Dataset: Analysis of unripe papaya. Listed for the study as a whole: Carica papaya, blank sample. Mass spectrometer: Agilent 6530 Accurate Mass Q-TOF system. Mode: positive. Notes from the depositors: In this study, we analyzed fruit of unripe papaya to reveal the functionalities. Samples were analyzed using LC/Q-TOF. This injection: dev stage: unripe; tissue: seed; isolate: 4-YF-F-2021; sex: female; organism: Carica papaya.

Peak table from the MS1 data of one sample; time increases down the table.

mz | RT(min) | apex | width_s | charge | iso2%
239.974 | 2.42 | 1.6e3 | 4 | - | -
247.036 | 2.42 | 1.3e3 | 3 | - | -
404.974 | 2.43 | 2.0e3 | 2 | - | -
360.150 | 2.43 | 1.7e3 | 1 | - | -
169.035 | 2.43 | 1.6e3 | 3 | - | -
219.133 | 2.43 | 1.5e3 | 2 | - | -
175.015 | 2.43 | 1.4e3 | 4 | - | -
147.018 | 2.43 | 1.3e3 | 2 | - | -
250.043 | 2.43 | 1.2e3 | 1 | - | -
323.976 | 2.43 | 1.7e3 | 3 | - | -
110.995 | 2.43 | 1.2e3 | 1 | - | -
154.504 | 2.44 | 1.2e3 | 11 | - | -
89.024 | 2.45 | 1.9e3 | 15 | - | -
129.017 | 2.45 | 1.5e3 | 4 | - | -
263.014 | 2.45 | 1.3e3 | 4 | - | -
264.094 | 2.45 | 1.9e3 | 9 | - | -
320.976 | 2.45 | 1.3e3 | 6 | - | -
426.042 | 2.45 | 2.3e3 | 5 | - | -
250.037 | 2.45 | 1.2e3 | 3 | - | -
176.109 | 2.46 | 1.8e3 | 4 | - | -
229.016 | 2.46 | 1.6e3 | 2 | - | -
427.041 | 2.46 | 1.9e3 | 5 | - | -
360.147 | 2.46 | 1.6e3 | 2 | - | -
250.126 | 2.46 | 1.2e3 | 1 | - | -
146.515 | 2.47 | 1.3e3 | 7 | - | -
100.008 | 2.47 | 2.7e3 | 13 | - | -
146.088 | 2.47 | 2.2e3 | 5 | - | -
240.076 | 2.47 | 1.5e3 | 3 | - | -
187.105 | 2.47 | 1.2e3 | 6 | - | -
85.024 | 2.48 | 1.5e3 | 4 | - | -
111.003 | 2.48 | 1.2e3 | 4 | - | -
239.980 | 2.48 | 1.7e3 | 3 | - | -
167.974 | 2.48 | 1.5e3 | 4 | - | -
158.002 | 2.48 | 1.2e3 | 8 | - | -
154.964 | 2.48 | 1.2e3 | 6 | - | -
224.076 | 2.48 | 3.0e3 | 7 | - | -
257.127 | 2.48 | 2.3e3 | 6 | - | -
224.007 | 2.48 | 2.0e3 | 8 | - | -
139.976 | 2.48 | 1.2e3 | 5 | - | -
127.033 | 2.49 | 2.3e3 | 2 | - | -
238.071 | 2.49 | 2.2e3 | 5 | - | -
324.970 | 2.49 | 2.1e3 | 6 | - | -
295.114 | 2.49 | 2.1e3 | 12 | - | -
126.041 | 2.49 | 2.1e3 | 7 | - | -
246.988 | 2.49 | 1.4e3 | 5 | - | -
409.180 | 2.49 | 1.4e3 | 8 | - | -
153.028 | 2.49 | 1.3e3 | 4 | - | -
157.006 | 2.49 | 2.3e3 | 11 | - | -
113.964 | 2.50 | 2.8e3 | 18 | - | -
215.040 | 2.50 | 2.3e3 | 15 | - | -
337.063 | 2.50 | 1.6e3 | 5 | - | -
323.975 | 2.50 | 1.4e3 | 3 | - | -
139.980 | 2.50 | 1.3e3 | 12 | - | -
314.091 | 2.50 | 1.2e3 | 3 | - | -
266.123 | 2.50 | 2.8e3 | 9 | - | -
183.971 | 2.50 | 1.2e3 | 5 | - | -
231.002 | 2.50 | 2.2e3 | 1 | - | -
101.017 | 2.50 | 2.1e3 | 2 | - | -
136.025 | 2.50 | 2.0e3 | 9 | - | -
126.045 | 2.50 | 1.8e3 | 2 | - | -
330.059 | 2.50 | 1.8e3 | 7 | - | -
317.972 | 2.50 | 1.3e3 | 5 | - | -
388.991 | 2.51 | 3.6e3 | 3 | 1 | -
172.096 | 2.51 | 1.7e3 | 10 | - | -
427.038 | 2.51 | 1.6e3 | 2 | - | -
237.968 | 2.51 | 1.9e3 | 8 | - | -
126.968 | 2.51 | 1.5e3 | 12 | - | -
294.116 | 2.51 | 1.4e3 | 5 | - | -
250.127 | 2.51 | 1.3e3 | 2 | - | -
169.037 | 2.52 | 1.7e3 | 6 | - | -
210.095 | 2.52 | 3.1e3 | 3 | - | -
206.066 | 2.52 | 1.3e3 | 1 | - | -
199.024 | 2.52 | 1.2e3 | 12 | - | -
203.047 | 2.52 | 1.9e3 | 4 | - | -
101.015 | 2.52 | 1.6e3 | 3 | - | -
337.060 | 2.52 | 1.5e3 | 4 | - | -
337.159 | 2.53 | 2.4e3 | 13 | - | -
294.108 | 2.53 | 1.8e3 | 4 | - | -
131.051 | 2.53 | 1.3e3 | 2 | - | -
360.149 | 2.54 | 1.5e3 | 16 | - | -
145.048 | 2.54 | 1.3e3 | 4 | - | -
126.040 | 2.55 | 2.0e3 | 1 | - | -
204.999 | 2.55 | 1.5e3 | 8 | - | -
204.005 | 2.55 | 1.2e3 | 3 | - | -
126.969 | 2.57 | 1.3e3 | 5 | - | -
154.010 | 2.58 | 1.4e3 | 3 | - | -
214.002 | 2.58 | 1.3e3 | 7 | - | -
200.018 | 2.59 | 1.2e3 | 4 | - | -
158.001 | 2.59 | 1.6e3 | 8 | - | -
152.026 | 2.60 | 2.6e3 | 7 | - | -
154.967 | 2.60 | 1.4e3 | 4 | - | -
218.138 | 2.60 | 1.6e3 | 3 | - | -
198.098 | 2.60 | 1.6e3 | 6 | - | -
169.041 | 2.60 | 1.3e3 | 2 | - | -
351.177 | 2.60 | 1.2e3 | 4 | - | -
203.050 | 2.61 | 1.8e3 | 2 | - | -
122.964 | 2.62 | 1.9e3 | 15 | - | -
307.083 | 2.62 | 1.5e3 | 10 | - | -
263.084 | 2.62 | 1.5e3 | 2 | - | -
242.137 | 2.63 | 3.0e3 | 7 | - | -
139.056 | 2.63 | 1.1e3 | 2 | - | -
215.041 | 2.63 | 1.1e3 | 2 | - | -
254.971 | 2.64 | 1.5e3 | 3 | - | -
247.124 | 2.64 | 1.2e3 | 2 | - | -
151.039 | 2.65 | 3.6e3 | 7 | - | -
128.953 | 2.65 | 1.6e3 | 18 | - | -
154.970 | 2.65 | 1.3e3 | 1 | - | -
169.046 | 2.65 | 1.3e3 | 1 | - | -
182.983 | 2.65 | 1.3e3 | 3 | - | -
158.001 | 2.66 | 1.9e3 | 14 | - | -
291.023 | 2.66 | 1.8e3 | 6 | - | -
295.112 | 2.66 | 1.5e3 | 4 | - | -
280.140 | 2.66 | 1.4e3 | 4 | - | -
309.108 | 2.67 | 3.2e3 | 3 | - | -
201.131 | 2.67 | 2.1e3 | 20 | - | -
202.180 | 2.67 | 1.5e3 | 5 | - | -
124.039 | 2.67 | 1.3e3 | 5 | - | -
254.968 | 2.67 | 1.3e3 | 7 | - | -
145.047 | 2.67 | 1.3e3 | 7 | - | -
198.094 | 2.67 | 1.2e3 | 2 | - | -
172.097 | 2.67 | 1.3e3 | 9 | - | -
257.130 | 2.67 | 2.0e3 | 4 | - | -
330.063 | 2.68 | 1.6e3 | 6 | - | -
175.975 | 2.68 | 1.2e3 | 1 | - | -
266.124 | 2.68 | 1.9e3 | 11 | - | -
206.066 | 2.68 | 1.5e3 | 7 | - | -
121.051 | 2.69 | 1.9e3 | 1 | - | -
310.094 | 2.69 | 1.9e3 | 4 | - | -
238.070 | 2.70 | 1.5e3 | 4 | - | -
140.954 | 2.70 | 1.3e3 | 10 | - | -
228.146 | 2.70 | 1.2e3 | 2 | - | -
169.042 | 2.70 | 1.5e3 | 3 | - | -
294.102 | 2.70 | 1.3e3 | 14 | - | -
229.154 | 2.71 | 2.5e3 | 6 | - | -
238.073 | 2.71 | 1.4e3 | 4 | - | -
152.030 | 2.71 | 1.7e3 | 2 | - | -
275.094 | 2.72 | 2.1e3 | 2 | - | -
330.059 | 2.72 | 1.5e3 | 3 | - | -
275.096 | 2.73 | 1.6e3 | 2 | - | -
175.975 | 2.73 | 1.3e3 | 14 | - | -
226.262 | 2.73 | 2.5e3 | 6 | - | -
247.129 | 2.74 | 2.4e3 | 7 | - | -
149.954 | 2.74 | 2.3e3 | 15 | - | -
229.155 | 2.74 | 2.2e3 | 1 | - | -
180.087 | 2.74 | 1.3e3 | 12 | - | -
203.048 | 2.74 | 1.2e3 | 5 | - | -
162.078 | 2.75 | 1.6e3 | 2 | - | -
145.049 | 2.76 | 1.4e3 | 3 | - | -
121.051 | 2.77 | 2.6e3 | 1 | - | -
314.103 | 2.79 | 1.7e3 | 2 | - | -
202.176 | 2.79 | 2.1e3 | 2 | - | -
140.953 | 2.79 | 1.6e3 | 3 | - | -
153.035 | 2.79 | 1.2e3 | 5 | - | -
351.175 | 2.79 | 1.2e3 | 4 | - | -
162.075 | 2.80 | 2.1e3 | 14 | - | -
314.098 | 2.80 | 1.7e3 | 3 | - | -
153.948 | 2.80 | 1.2e3 | 7 | - | -
125.986 | 2.81 | 2.5e3 | 20 | - | -
130.966 | 2.81 | 1.5e3 | 7 | - | -
217.118 | 2.81 | 1.4e3 | 5 | - | -
198.097 | 2.82 | 1.2e3 | 5 | - | -
182.981 | 2.82 | 1.6e3 | 4 | - | -
337.159 | 2.82 | 1.4e3 | 10 | - | -
133.032 | 2.83 | 3.5e3 | 3 | - | -
112.006 | 2.84 | 1.8e3 | 23 | - | -
409.182 | 2.84 | 1.6e3 | 4 | - | -
128.952 | 2.84 | 1.6e3 | 8 | - | -
182.985 | 2.84 | 1.6e3 | 7 | - | -
143.003 | 2.86 | 2.1e3 | 4 | - | -
182.982 | 2.86 | 1.5e3 | 2 | - | -
202.180 | 2.87 | 3.6e3 | 4 | 1 | -
289.136 | 2.87 | 1.2e3 | 6 | - | -
161.978 | 2.87 | 1.1e3 | 4 | - | -
111.009 | 2.89 | 2.6e3 | 24 | - | -
291.955 | 2.90 | 1.2e3 | 4 | - | -
287.979 | 2.90 | 2.4e3 | 5 | - | -
143.004 | 2.91 | 1.4e3 | 3 | - | -
407.030 | 2.91 | 1.2e3 | 5 | - | -
139.002 | 2.91 | 3.1e3 | 6 | - | -
244.154 | 2.91 | 3.0e3 | 1 | - | -
160.108 | 2.92 | 1.8e3 | 3 | - | -
261.011 | 2.92 | 1.8e3 | 6 | - | -
193.042 | 2.93 | 2.4e3 | 4 | - | -
157.012 | 2.93 | 1.8e3 | 8 | - | -
149.024 | 2.93 | 1.2e3 | 2 | - | -
138.993 | 2.93 | 2.7e3 | 2 | - | -
408.195 | 2.93 | 2.6e3 | 4 | - | -
322.093 | 2.93 | 1.7e3 | 1 | - | -
375.995 | 2.93 | 1.4e3 | 2 | - | -
379.170 | 2.93 | 1.3e3 | 2 | - | -
328.114 | 2.94 | 2.1e3 | 2 | - | -
239.049 | 2.94 | 2.7e3 | 4 | - | -
470.126 | 2.94 | 2.4e3 | 3 | 1 | -
409.185 | 2.94 | 1.7e3 | 5 | - | -
410.104 | 2.94 | 1.1e3 | 2 | - | -
287.122 | 2.94 | 3.3e3 | 4 | - | -
166.060 | 2.94 | 3.0e3 | 3 | - | -
166.120 | 2.94 | 2.9e3 | 5 | - | -
205.116 | 2.94 | 2.7e3 | 2 | - | -
260.091 | 2.94 | 2.4e3 | 3 | - | -
473.090 | 2.94 | 2.2e3 | 3 | - | -
328.121 | 2.94 | 1.8e3 | 3 | - | -
291.118 | 2.94 | 1.6e3 | 4 | - | -
126.052 | 2.94 | 1.5e3 | 4 | - | -
187.105 | 2.94 | 1.4e3 | 3 | - | -
357.165 | 2.94 | 1.3e3 | 3 | - | -
230.980 | 2.94 | 1.2e3 | 4 | - | -
214.137 | 2.95 | 2.6e3 | 3 | - | -
204.145 | 2.95 | 2.3e3 | 4 | - | -
304.163 | 2.95 | 1.4e3 | 2 | - | -
161.544 | 2.95 | 1.3e3 | 1 | - | -
283.127 | 2.95 | 1.3e3 | 3 | - | -
310.143 | 2.95 | 1.2e3 | 3 | - | -
376.171 | 2.95 | 1.2e3 | 3 | - | -
288.182 | 2.95 | 2.2e3 | 2 | - | -
345.213 | 2.95 | 1.7e3 | 2 | - | -
119.048 | 2.96 | 3.0e3 | 4 | - | -
318.166 | 2.96 | 1.4e3 | 4 | - | -
286.039 | 2.96 | 1.4e3 | 2 | - | -
258.136 | 2.96 | 2.5e3 | 3 | - | -
390.210 | 2.96 | 2.0e3 | 7 | - | -
322.182 | 2.96 | 1.2e3 | 4 | - | -
304.157 | 2.96 | 1.2e3 | 2 | - | -
395.190 | 2.96 | 1.2e3 | 4 | - | -
246.144 | 2.97 | 3.2e3 | 5 | - | -
214.003 | 2.97 | 1.7e3 | 2 | - | -
139.001 | 2.97 | 1.4e3 | 3 | - | -
218.065 | 2.97 | 1.2e3 | 2 | - | -
247.129 | 2.97 | 3.4e3 | 5 | - | -
206.101 | 2.98 | 2.3e3 | 4 | - | -
140.953 | 2.98 | 1.2e3 | 2 | - | -
285.098 | 2.99 | 1.3e3 | 1 | - | -
307.186 | 2.99 | 1.3e3 | 2 | - | -
420.150 | 2.99 | 2.2e3 | 2 | - | -
221.091 | 2.99 | 1.2e3 | 5 | - | -
112.006 | 3.00 | 1.4e3 | 4 | - | -
321.081 | 3.01 | 2.6e3 | 4 | - | -
147.075 | 3.01 | 2.5e3 | 12 | - | -
452.178 | 3.01 | 2.4e3 | 4 | 1 | -
176.053 | 3.01 | 1.7e3 | 3 | - | -
261.106 | 3.01 | 2.3e3 | 5 | - | -
200.077 | 3.02 | 1.8e3 | 2 | - | -
258.141 | 3.02 | 1.5e3 | 2 | - | -
182.984 | 3.02 | 1.1e3 | 1 | - | -
158.003 | 3.03 | 1.9e3 | 7 | - | -
203.000 | 3.03 | 1.7e3 | 5 | - | -
210.063 | 3.04 | 1.4e3 | 1 | - | -
138.054 | 3.05 | 1.9e3 | 17 | - | -
175.107 | 3.05 | 2.3e3 | 2 | - | -
203.001 | 3.06 | 1.6e3 | 2 | - | -
268.101 | 3.06 | 2.5e3 | 1 | - | -
239.100 | 3.06 | 1.7e3 | 4 | - | -
210.059 | 3.06 | 1.3e3 | 2 | - | -
149.952 | 3.07 | 2.9e3 | 25 | - | -
219.132 | 3.07 | 2.0e3 | 3 | - | -
182.979 | 3.07 | 1.4e3 | 6 | - | -
151.948 | 3.07 | 1.2e3 | 2 | - | -
158.001 | 3.08 | 2.0e3 | 10 | - | -
390.208 | 3.08 | 1.5e3 | 3 | 1 | -
156.137 | 3.09 | 2.6e3 | 5 | - | -
175.111 | 3.09 | 1.3e3 | 3 | - | -
144.064 | 3.09 | 1.9e3 | 5 | - | -
140.956 | 3.09 | 1.2e3 | 11 | - | -
143.000 | 3.10 | 2.2e3 | 8 | - | -
203.000 | 3.10 | 1.9e3 | 21 | - | -
226.143 | 3.10 | 1.8e3 | 6 | - | -
175.107 | 3.11 | 1.2e3 | 2 | - | -
113.963 | 3.11 | 1.2e3 | 4 | - | -
128.023 | 3.11 | 1.2e3 | 9 | - | -
261.141 | 3.14 | 2.1e3 | 5 | - | -
130.082 | 3.14 | 1.2e3 | 5 | - | -
182.981 | 3.15 | 1.4e3 | 3 | - | -
210.147 | 3.15 | 1.4e3 | 4 | - | -
253.116 | 3.16 | 1.4e3 | 3 | - | -
230.156 | 3.16 | 1.2e3 | 2 | - | -
153.032 | 3.16 | 1.2e3 | 4 | - | -
223.986 | 3.16 | 1.3e3 | 8 | - | -
152.039 | 3.17 | 1.3e3 | 2 | - | -
182.976 | 3.19 | 1.5e3 | 3 | - | -
145.048 | 3.19 | 1.7e3 | 11 | - | -
217.115 | 3.22 | 1.3e3 | 4 | - | -
151.949 | 3.22 | 1.7e3 | 25 | - | -
202.997 | 3.23 | 1.2e3 | 2 | - | -
343.181 | 3.23 | 2.5e3 | 4 | - | -
182.980 | 3.23 | 1.6e3 | 1 | - | -
151.095 | 3.24 | 2.3e3 | 6 | - | -
130.082 | 3.24 | 1.4e3 | 1 | - | -
241.152 | 3.25 | 1.2e3 | 3 | - | -
182.028 | 3.26 | 2.9e3 | 4 | - | -
200.075 | 3.26 | 1.5e3 | 5 | - | -
156.977 | 3.26 | 1.4e3 | 2 | - | -
199.044 | 3.26 | 1.1e3 | 3 | - | -
143.001 | 3.26 | 2.1e3 | 13 | - | -
213.980 | 3.26 | 1.6e3 | 6 | - | -
130.085 | 3.26 | 1.5e3 | 2 | - | -
153.038 | 3.26 | 1.2e3 | 2 | - | -
113.963 | 3.27 | 1.3e3 | 9 | - | -
203.138 | 3.27 | 3.2e3 | 6 | 1 | -
134.106 | 3.28 | 2.1e3 | 5 | - | -
180.085 | 3.28 | 1.7e3 | 4 | - | -
213.983 | 3.28 | 1.2e3 | 2 | - | -
130.966 | 3.29 | 1.7e3 | 16 | - | -
276.141 | 3.30 | 1.6e3 | 3 | - | -
182.029 | 3.30 | 2.5e3 | 1 | - | -
180.089 | 3.31 | 1.4e3 | 4 | - | -
189.121 | 3.32 | 2.0e3 | 3 | - | -
133.062 | 3.32 | 1.9e3 | 5 | - | -
138.054 | 3.32 | 1.3e3 | 14 | - | -
189.124 | 3.34 | 1.4e3 | 2 | - | -
182.978 | 3.35 | 1.5e3 | 8 | - | -
147.079 | 3.35 | 1.2e3 | 2 | - | -
121.051 | 3.36 | 3.3e3 | 1 | - | -
130.082 | 3.39 | 1.4e3 | 7 | - | -
130.968 | 3.39 | 1.3e3 | 3 | - | -
143.001 | 3.41 | 2.2e3 | 4 | - | -
153.034 | 3.41 | 1.2e3 | 16 | - | -
298.114 | 3.42 | 1.2e3 | 4 | - | -
182.982 | 3.42 | 1.6e3 | 1 | - | -
152.036 | 3.43 | 1.3e3 | 3 | - | -
133.063 | 3.43 | 1.2e3 | 6 | - | -
261.144 | 3.45 | 2.4e3 | 5 | - | -
142.999 | 3.45 | 2.3e3 | 2 | - | -
140.954 | 3.45 | 1.2e3 | 12 | - | -
128.028 | 3.48 | 1.5e3 | 2 | - | -
133.064 | 3.48 | 1.2e3 | 1 | - | -
128.952 | 3.49 | 1.5e3 | 20 | - | -
152.036 | 3.50 | 1.2e3 | 4 | - | -
146.080 | 3.50 | 3.1e3 | 6 | - | -
86.060 | 3.51 | 1.7e3 | 6 | - | -
147.076 | 3.51 | 1.6e3 | 14 | - | -
217.017 | 3.51 | 1.5e3 | 4 | - | -
128.024 | 3.52 | 1.4e3 | 17 | - | -
151.950 | 3.53 | 1.6e3 | 15 | - | -
130.083 | 3.53 | 1.2e3 | 9 | - | -
129.019 | 3.53 | 1.3e3 | 2 | - | -
146.077 | 3.55 | 1.8e3 | 2 | - | -
326.067 | 3.57 | 1.3e3 | 1 | - | -
146.039 | 3.58 | 1.3e3 | 6 | - | -
309.092 | 3.59 | 3.3e3 | 9 | 1 | -
153.033 | 3.59 | 1.3e3 | 12 | - | -
355.084 | 3.60 | 2.1e3 | 7 | 1 | 22
282.117 | 3.61 | 2.6e3 | 7 | - | -
269.101 | 3.61 | 1.4e3 | 8 | - | -
163.032 | 3.61 | 2.0e3 | 5 | - | -
203.136 | 3.62 | 2.3e3 | 7 | - | -
175.975 | 3.62 | 1.3e3 | 34 | - | -
153.948 | 3.62 | 1.2e3 | 24 | - | -
122.963 | 3.65 | 2.3e3 | 62 | - | -
203.138 | 3.65 | 2.3e3 | 2 | - | -
130.083 | 3.67 | 1.2e3 | 10 | - | -
189.120 | 3.69 | 1.5e3 | 3 | - | -
182.979 | 3.70 | 1.8e3 | 22 | - | -
152.034 | 3.70 | 1.4e3 | 14 | - | -
189.122 | 3.72 | 1.7e3 | 5 | - | -
223.986 | 3.72 | 1.4e3 | 16 | - | -
140.953 | 3.72 | 1.4e3 | 26 | - | -
128.951 | 3.73 | 1.4e3 | 4 | - | -
144.063 | 3.73 | 1.3e3 | 2 | - | -
142.999 | 3.75 | 2.1e3 | 3 | - | -
223.989 | 3.77 | 1.3e3 | 3 | - | -
128.951 | 3.79 | 1.4e3 | 5 | - | -
152.036 | 3.82 | 1.3e3 | 11 | - | -
129.023 | 3.83 | 1.2e3 | 2 | - | -
153.948 | 3.84 | 1.4e3 | 10 | - | -
182.977 | 3.88 | 1.5e3 | 3 | - | -
128.950 | 3.88 | 1.4e3 | 9 | - | -
252.120 | 3.89 | 2.0e3 | 6 | - | -
272.182 | 3.89 | 1.2e3 | 7 | - | -
182.977 | 3.92 | 1.7e3 | 4 | - | -
84.044 | 3.93 | 2.0e3 | 7 | - | -
153.948 | 3.95 | 1.6e3 | 53 | - | -
252.122 | 3.98 | 1.5e3 | 4 | - | -
182.974 | 4.00 | 1.4e3 | 5 | - | -
152.037 | 4.02 | 1.2e3 | 2 | - | -
153.032 | 4.03 | 1.3e3 | 6 | - | -
122.963 | 4.06 | 2.0e3 | 12 | - | -
129.020 | 4.06 | 1.2e3 | 4 | - | -
182.977 | 4.10 | 1.6e3 | 8 | - | -
129.023 | 4.11 | 1.2e3 | 1 | - | -
223.986 | 4.16 | 1.6e3 | 40 | - | -
199.105 | 4.21 | 1.3e3 | 5 | - | -
129.020 | 4.23 | 1.2e3 | 15 | - | -
202.998 | 4.25 | 1.3e3 | 12 | - | -
130.084 | 4.26 | 1.9e3 | 26 | - | -
128.951 | 4.27 | 1.6e3 | 19 | - | -
152.035 | 4.28 | 1.3e3 | 8 | - | -
180.136 | 4.28 | 2.8e3 | 9 | - | -
128.024 | 4.32 | 1.5e3 | 50 | - | -
111.009 | 4.33 | 2.4e3 | 73 | - | -
182.980 | 4.33 | 1.6e3 | 3 | - | -
185.062 | 4.34 | 1.2e3 | 5 | - | -
270.131 | 4.38 | 2.7e3 | 36 | - | -
142.959 | 4.40 | 1.1e3 | 11 | - | -
128.953 | 4.41 | 1.2e3 | 7 | - | -
182.976 | 4.42 | 1.6e3 | 5 | - | -
153.032 | 4.45 | 1.3e3 | 4 | - | -
130.964 | 4.47 | 2.0e3 | 7 | - | -
217.152 | 4.49 | 2.8e3 | 10 | - | -
112.955 | 4.53 | 1.3e3 | 2 | - | -
182.979 | 4.55 | 1.8e3 | 6 | - | -
